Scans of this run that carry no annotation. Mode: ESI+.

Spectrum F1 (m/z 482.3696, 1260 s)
m_z = np.array([81.0750,102.1232,113.0980,115.0739,117.0882,157.1213,273.1979,299.0882,365.0982,436.1832,444.1927,465.3362,466.3339,480.3090])
ab = np.array([13,13,21,46,67,100,21,17,14,14,13,58,24,26])

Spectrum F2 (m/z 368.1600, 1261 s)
m_z = np.array([100.0734,131.0864,154.0662,209.0766,255.0729,282.1190,290.1276,294.1427,308.1405,309.1528,311.0652,312.1373,350.1505,368.1567])
ab = np.array([6,5,8,7,17,5,6,4,100,10,4,4,5,45])

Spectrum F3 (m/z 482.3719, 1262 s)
m_z = np.array([97.0575,99.0749,102.0605,115.0800,117.0886,129.0623,157.1311,291.2127,313.2712,331.2399,403.3295,411.2815,465.3391,482.3647])
ab = np.array([29,25,21,27,57,21,67,32,21,27,20,30,100,95])

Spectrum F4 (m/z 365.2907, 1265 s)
m_z = np.array([99.0310,124.0773,135.1290,276.0609,285.1838,293.1503,294.1805,308.1392,325.1836,330.2206,336.2647,347.2107,348.0964,363.2525])
ab = np.array([35,44,33,33,43,37,34,100,31,43,33,40,32,41])

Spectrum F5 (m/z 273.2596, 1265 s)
m_z = np.array([92.0538,93.0677,95.0807,96.0739,106.0677,107.0838,109.0943,119.0828,121.0992,124.1160,137.1288,139.1370,141.0728,215.0651])
ab = np.array([31,28,100,59,21,23,22,28,48,24,25,22,25,25])

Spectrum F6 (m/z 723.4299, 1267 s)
m_z = np.array([106.0714,119.0797,306.0727,341.1760,359.2229,399.1561,415.3196,421.2596,465.2808,480.2646,579.3262,704.5271,721.4122,723.4343])
ab = np.array([16,15,13,13,14,14,25,14,15,15,22,19,28,100])

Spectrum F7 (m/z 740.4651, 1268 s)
m_z = np.array([105.0708,129.0594,271.2119,283.2582,317.1438,359.2225,379.2777,397.3072,398.3101,413.3213,415.3163,416.3104,723.4284,738.4949])
ab = np.array([9,8,13,14,8,11,9,100,43,11,64,10,26,8])

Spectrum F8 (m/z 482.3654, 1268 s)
m_z = np.array([99.0797,100.0731,110.0569,115.0706,131.0523,133.0654,273.2084,291.2238,331.2488,353.1324,387.1512,437.2767,463.2709,465.3416])
ab = np.array([34,33,17,49,17,16,28,37,24,16,16,19,16,100])

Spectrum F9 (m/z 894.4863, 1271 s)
m_z = np.array([267.0887,310.1340,336.2466,340.1442,343.1867,438.2622,449.1699,487.2193,543.2440,544.1442,582.2438,603.3907,642.2823,651.1878])
ab = np.array([87,93,89,91,96,78,93,93,96,89,80,100,89,85])

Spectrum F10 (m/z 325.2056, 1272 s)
m_z = np.array([96.0764,105.0523,107.0524,108.1114,114.0831,147.9855,166.0738,268.0794,289.2604,291.0992,291.1882,305.0724,309.1490,323.2289])
ab = np.array([68,72,75,58,65,61,55,58,67,100,62,59,70,55])

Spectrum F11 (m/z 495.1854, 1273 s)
m_z = np.array([130.0415,281.0848,316.1143,381.3226,413.2003,415.3173,416.3073,417.3258,441.8177,444.0167,475.3275,477.2747,492.3972,493.3133])
ab = np.array([100,35,36,88,41,41,35,67,35,37,53,39,39,74])

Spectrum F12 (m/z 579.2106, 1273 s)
m_z = np.array([185.0675,299.2388,301.2599,305.2024,315.2092,355.2597,435.2077,453.1859,467.1973,481.3143,485.2202,486.2174,577.3388,579.2046])
ab = np.array([5,7,5,6,5,8,8,5,6,7,38,7,14,100])

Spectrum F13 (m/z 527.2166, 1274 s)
m_z = np.array([121.1072,122.0833,164.0972,266.1523,283.1695,311.1978,333.1085,445.1685,446.1418,495.1951,496.1777,511.2971,516.6501,525.3801])
ab = np.array([58,44,53,43,45,69,55,80,46,100,89,68,50,76])

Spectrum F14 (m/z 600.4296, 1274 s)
m_z = np.array([101.0575,131.1070,302.0902,308.2077,316.0607,319.3093,371.2084,382.1760,393.0957,401.3186,408.2945,548.7449,580.5649,582.4098])
ab = np.array([100,20,22,21,22,25,24,22,21,22,24,22,24,27])

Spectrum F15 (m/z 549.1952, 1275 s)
m_z = np.array([107.0880,110.0568,299.2119,371.2305,390.0010,402.2243,481.1852,513.4130,514.1577,529.3004,532.4103,546.3212,547.3230,549.1971])
ab = np.array([24,19,12,17,13,15,14,17,16,13,16,14,20,100])

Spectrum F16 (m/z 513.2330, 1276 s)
m_z = np.array([263.1542,264.1569,278.1049,341.1515,366.1638,381.3276,399.1848,399.3285,399.4878,417.3277,418.2214,466.2455,477.2737,511.2458])
ab = np.array([38,26,34,26,27,33,34,98,26,100,30,31,34,37])

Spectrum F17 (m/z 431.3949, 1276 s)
m_z = np.array([91.0478,94.0698,117.0928,121.0992,291.1999,292.1650,296.2988,297.2905,310.2814,344.1823,387.3524,413.2627,429.3495,431.4000])
ab = np.array([12,11,11,17,10,10,100,22,16,10,10,13,17,84])

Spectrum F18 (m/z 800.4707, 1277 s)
m_z = np.array([109.0935,279.2936,363.2529,383.2903,423.3053,436.2417,439.2369,441.3210,459.3363,460.1826,460.3277,461.3341,575.0573,722.3096])
ab = np.array([12,22,12,12,15,13,12,26,98,12,100,23,12,16])

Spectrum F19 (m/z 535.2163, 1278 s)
m_z = np.array([110.0319,270.0383,275.1574,283.1588,401.2195,420.1290,421.2109,442.3148,486.1697,503.2421,517.3248,519.4044,532.3347,533.2902])
ab = np.array([32,55,32,35,45,30,28,30,29,34,38,55,33,100])

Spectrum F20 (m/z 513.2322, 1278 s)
m_z = np.array([105.0666,121.0891,243.0695,319.2224,381.3226,399.2033,399.2996,400.3232,417.3349,418.2266,451.3012,466.2333,511.2454,511.3251])
ab = np.array([36,32,27,32,37,24,45,31,100,55,24,43,23,31])

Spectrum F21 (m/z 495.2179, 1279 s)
m_z = np.array([97.0620,130.0392,325.2513,347.2145,357.2004,361.2208,375.1969,381.3123,398.3041,399.3479,415.2049,417.3220,493.2916,495.2115])
ab = np.array([23,100,27,23,23,27,31,65,22,32,24,35,40,51])

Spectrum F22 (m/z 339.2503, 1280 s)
m_z = np.array([95.0454,109.0961,277.2498,281.1640,283.1622,296.2842,300.1244,303.2370,309.1744,313.1050,317.0610,321.2426,337.2333,339.2511])
ab = np.array([7,6,7,19,6,7,7,6,8,7,7,7,32,100])

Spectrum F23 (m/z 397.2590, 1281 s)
m_z = np.array([98.0927,100.0993,121.0575,298.1279,317.2376,339.2298,350.0847,352.2600,353.2578,361.2841,365.1823,395.2056,395.3094,397.2622])
ab = np.array([30,22,17,17,30,19,19,17,66,22,23,25,31,100])

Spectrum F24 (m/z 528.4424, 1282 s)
m_z = np.array([126.0881,154.0945,270.0269,339.2682,429.1872,433.7602,448.2074,495.2086,496.2232,510.4124,511.4116,525.3891,526.4128,528.4358])
ab = np.array([4,7,2,2,3,2,3,3,2,4,7,4,20,100])

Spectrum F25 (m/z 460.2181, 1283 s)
m_z = np.array([105.0721,119.0887,263.1606,336.1360,354.1508,364.1702,382.1814,410.1801,424.1990,442.2005,443.2130,444.2181,458.1956,460.2119])
ab = np.array([3,4,11,8,4,4,9,10,4,100,24,6,2,13])

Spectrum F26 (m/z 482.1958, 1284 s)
m_z = np.array([93.0639,101.0573,280.1481,307.2769,319.1656,346.1459,355.2617,356.2659,374.2687,417.2551,465.3416,480.2952,480.3877,482.1991])
ab = np.array([6,9,6,6,8,6,52,15,10,7,7,7,10,100])

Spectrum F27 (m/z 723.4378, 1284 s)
m_z = np.array([109.0222,314.2032,401.1697,406.2132,408.2756,537.4886,576.3385,579.3243,580.3182,580.5458,703.5372,720.3428,721.4245,723.4291])
ab = np.array([12,13,11,10,10,14,12,10,21,14,14,12,18,100])

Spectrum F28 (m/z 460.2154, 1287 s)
m_z = np.array([93.0656,95.0838,105.0583,109.0645,119.0826,263.1648,325.2075,354.1549,382.1597,424.1953,427.2008,442.2046,443.2208,444.2234])
ab = np.array([12,9,12,9,15,37,10,8,9,9,8,100,36,19])

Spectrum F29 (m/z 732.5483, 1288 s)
m_z = np.array([96.0428,282.1144,291.2206,307.2346,377.2365,388.0703,407.3108,465.3474,482.1819,591.5394,594.4330,689.3219,715.5018,716.5159])
ab = np.array([37,38,61,40,50,40,61,100,39,46,42,44,37,80])

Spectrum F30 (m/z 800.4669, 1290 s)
m_z = np.array([95.0798,99.0380,109.0285,110.0271,111.0361,154.1045,278.2491,279.2681,442.3099,459.1922,459.3332,460.3380,461.3333,749.8206])
ab = np.array([12,8,9,9,10,9,9,26,15,10,100,58,38,9])

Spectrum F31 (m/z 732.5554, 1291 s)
m_z = np.array([107.0834,121.1054,270.0305,377.1920,399.1974,401.2525,447.1984,459.1674,507.2732,523.3810,535.3315,715.5010,716.5092,730.5054])
ab = np.array([61,41,42,40,40,37,60,46,37,57,35,88,44,100])

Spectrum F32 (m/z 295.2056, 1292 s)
m_z = np.array([95.0437,99.0427,100.0702,101.0754,105.0465,109.1016,115.9616,117.9502,118.9626,119.0698,121.0182,137.1343,275.2072,293.1933])
ab = np.array([74,70,50,26,71,100,50,34,71,57,64,47,76,81])

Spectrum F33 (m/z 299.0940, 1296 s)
m_z = np.array([91.0495,103.0642,105.0649,116.9722,123.0056,124.0190,133.0587,141.0155,256.0664,257.0724,282.1926,284.0714,285.0589,299.0910])
ab = np.array([3,2,3,1,1,3,2,1,14,6,1,6,2,100])

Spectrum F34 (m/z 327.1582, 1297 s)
m_z = np.array([95.0838,98.9769,109.0966,115.0367,125.0367,269.2162,277.7035,278.1568,291.1966,293.3450,295.1369,309.1609,311.2881,325.1328])
ab = np.array([89,45,34,38,41,47,38,40,36,36,49,100,64,42])

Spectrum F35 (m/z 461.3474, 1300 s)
m_z = np.array([97.0969,105.0687,107.0842,109.0294,109.1038,111.1230,127.0394,134.0926,291.2027,415.1497,443.2038,445.2881,459.1454,459.2642])
ab = np.array([70,62,58,100,71,75,68,54,53,52,72,69,50,64])

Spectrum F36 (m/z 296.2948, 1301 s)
m_z = np.array([103.0441,105.0696,119.0879,125.1264,129.0564,245.1635,256.0833,262.2352,277.2133,278.2307,280.1591,284.0654,294.1833,296.2908])
ab = np.array([13,16,12,14,17,13,16,11,15,12,14,13,17,100])

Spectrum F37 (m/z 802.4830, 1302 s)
m_z = np.array([95.0806,97.0992,109.0291,109.0999,110.0296,110.1044,111.1185,127.0385,443.3365,444.3397,461.3451,462.3494,463.3459,464.3645])
ab = np.array([3,1,10,4,2,1,3,2,14,7,100,69,14,2])

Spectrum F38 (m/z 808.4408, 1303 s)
m_z = np.array([133.0880,313.2510,329.0714,347.0831,350.1448,355.3579,372.0925,379.2766,416.2144,495.3309,509.1509,510.1274,722.8774,808.4370])
ab = np.array([5,5,5,11,5,6,5,5,5,5,5,5,5,100])

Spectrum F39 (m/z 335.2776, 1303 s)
m_z = np.array([98.0574,99.0404,107.0803,110.0580,119.0838,121.0335,129.0713,265.1974,275.0203,277.1273,304.1827,317.2500,319.2684,333.3267])
ab = np.array([62,60,83,62,68,73,83,97,59,62,59,62,65,100])

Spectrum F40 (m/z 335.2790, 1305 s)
m_z = np.array([95.0828,109.0973,117.0704,131.1048,224.1720,277.0969,283.1531,291.2338,295.1922,299.2791,303.1456,318.1374,333.1838,333.3355])
ab = np.array([81,56,28,41,34,45,40,31,28,39,45,32,100,71])

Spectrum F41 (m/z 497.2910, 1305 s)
m_z = np.array([97.0630,109.0730,130.0419,372.2306,381.3038,382.3153,399.3236,400.3332,417.3270,443.3115,461.2802,479.2890,480.2936,481.2964])
ab = np.array([10,22,41,8,79,31,100,8,35,7,11,35,18,7])

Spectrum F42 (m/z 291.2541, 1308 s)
m_z = np.array([97.1009,105.0665,107.0209,147.0935,231.8094,266.9250,274.1797,276.1479])
ab = np.array([89,100,20,98,36,43,73,70])

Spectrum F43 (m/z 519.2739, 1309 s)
m_z = np.array([130.0361,270.0662,271.0798,288.0860,403.2974,404.2916,421.3062,422.3055,439.3182,440.3145,462.3335,481.3015,516.3972,517.3868])
ab = np.array([10,26,9,41,34,21,52,22,100,40,10,11,14,17])

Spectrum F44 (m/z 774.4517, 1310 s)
m_z = np.array([95.0760,111.0756,270.0360,279.1859,285.7071,365.2252,384.2277,397.2902,398.2869,413.3270,415.3125,416.3096,417.3170,499.8258])
ab = np.array([18,14,14,19,14,14,13,50,33,24,100,42,21,14])

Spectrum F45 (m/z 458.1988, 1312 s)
m_z = np.array([97.0559,105.0645,117.0658,132.0824,265.1576,317.1440,373.2414,381.2291,398.1789,424.2502,426.1756,427.1646,441.3134,458.2003])
ab = np.array([8,10,8,8,8,8,8,10,10,8,16,9,9,100])

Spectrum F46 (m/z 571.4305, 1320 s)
m_z = np.array([96.0733,100.0742,107.0829,109.1037,121.0985,135.0481,169.0757,270.0219,283.2659,284.2609,301.1391,442.2186,459.2569,555.3761])
ab = np.array([14,13,42,36,22,16,20,17,100,39,14,13,16,13])

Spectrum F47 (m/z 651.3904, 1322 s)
m_z = np.array([279.1571,301.1493,302.1290,325.2205,337.1743,373.2373,374.2422,374.8756,375.2447,395.2086,414.2567,537.4823,649.2759,649.4214])
ab = np.array([6,13,6,7,5,100,29,5,14,6,7,5,5,8])

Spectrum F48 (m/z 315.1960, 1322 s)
m_z = np.array([95.0854,99.0197,107.0555,121.0670,129.0721,130.1258,143.0622,203.0041,256.1781,269.1967,285.1035,300.1269,302.0976,313.2377])
ab = np.array([21,22,19,54,28,18,17,18,33,17,35,17,26,100])

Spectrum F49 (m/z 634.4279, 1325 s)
m_z = np.array([95.0818,106.0920,147.1092,309.2161,389.1886,423.2133,487.1556,537.3122,564.3508,565.3997,591.3308,608.3997,626.3787,631.4543])
ab = np.array([73,69,70,100,97,72,80,70,74,81,85,94,77,83])

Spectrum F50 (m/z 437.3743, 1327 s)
m_z = np.array([91.0535,95.0776,280.1444,281.1593,308.1543,309.1375,367.2936,379.0147,384.3373,385.3213,386.3016,402.3390,407.3258,420.3741])
ab = np.array([23,21,100,35,94,33,33,21,62,43,25,59,24,28])

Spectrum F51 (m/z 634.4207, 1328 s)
m_z = np.array([252.0440,283.1713,313.2848,322.3207,380.3264,388.2401,394.0899,415.2539,503.3061,574.3318,591.3507,599.3375,608.3973,632.4602])
ab = np.array([51,50,100,52,62,81,50,74,53,51,82,55,78,71])

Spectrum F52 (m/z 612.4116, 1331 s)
m_z = np.array([133.0852,283.1624,333.2052,340.2559,355.2187,363.1066,367.2010,377.2745,459.2707,476.3392,553.2779,591.3522,609.3179,609.4366])
ab = np.array([100,35,42,38,64,41,56,49,60,37,48,38,37,48])

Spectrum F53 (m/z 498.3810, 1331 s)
m_z = np.array([110.0630,118.0820,262.1776,312.2901,327.2842,328.2850,356.3124,373.3506,480.3578,481.3761,482.3877,483.3750,496.2619,498.3773])
ab = np.array([11,21,26,11,37,24,71,16,10,11,100,44,17,89])

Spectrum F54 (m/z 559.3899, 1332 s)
m_z = np.array([98.0951,105.0650,110.0582,378.2736,379.2707,424.2808,442.3255,443.3273,512.4047,540.3664,541.3358,556.3552,557.3602,559.3896])
ab = np.array([11,6,5,3,4,4,11,4,3,3,7,94,39,100])

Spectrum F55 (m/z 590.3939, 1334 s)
m_z = np.array([112.0784,263.0397,273.2115,290.2349,319.0568,327.2036,344.2446,345.2391,415.2450,459.2763,493.2916,509.3232,534.3080,588.3066])
ab = np.array([57,58,68,72,63,98,99,70,100,66,86,82,60,57])

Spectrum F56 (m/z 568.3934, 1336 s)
m_z = np.array([119.0743,265.1530,300.7114,328.2127,331.2001,371.2303,393.2125,399.1930,415.2262,441.2688,453.2354,503.2850,547.3712,566.4456])
ab = np.array([70,59,64,59,61,77,77,72,100,61,79,68,61,70])

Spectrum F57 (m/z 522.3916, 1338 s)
m_z = np.array([176.0881,270.0698,281.1974,288.0832,330.1657,344.0829,404.1378,429.2044,453.3143,473.2919,494.1877,503.3461,520.1854,522.3839])
ab = np.array([5,19,5,29,4,8,5,10,4,5,7,5,27,100])

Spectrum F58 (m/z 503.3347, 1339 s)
m_z = np.array([95.0568,105.0613,108.0731,151.1462,263.1596,264.1713,265.1741,267.1144,295.2254,304.1854,305.1997,439.3021,460.8610,501.3013])
ab = np.array([2,2,1,2,100,12,3,1,2,11,2,2,2,3])

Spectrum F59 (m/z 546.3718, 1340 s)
m_z = np.array([95.0802,109.0994,132.0657,270.0315,305.1549,328.1989,337.0899,407.1929,428.1387,429.1938,432.2784,459.2657,503.3215,544.4788])
ab = np.array([55,82,38,58,36,40,46,34,36,40,45,100,65,42])

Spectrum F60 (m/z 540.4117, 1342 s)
m_z = np.array([110.0671,270.0319,283.2542,292.0536,421.2688,426.1218,426.2299,427.1162,429.1848,458.3458,477.2007,523.3824,538.3278,538.5169])
ab = np.array([22,38,23,83,27,61,24,22,43,25,28,48,100,22])

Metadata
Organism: Bacteria (unidentified marine isolate)
Acquired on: micrOTOF-Q II
Sample: extract: ethyl acetate; insecticidal activity class: C; medium: A1 liquid medium; material: bacterial culture extract; method: C18 reverse phase, ESI positive, micrOTOF-Q II
Title: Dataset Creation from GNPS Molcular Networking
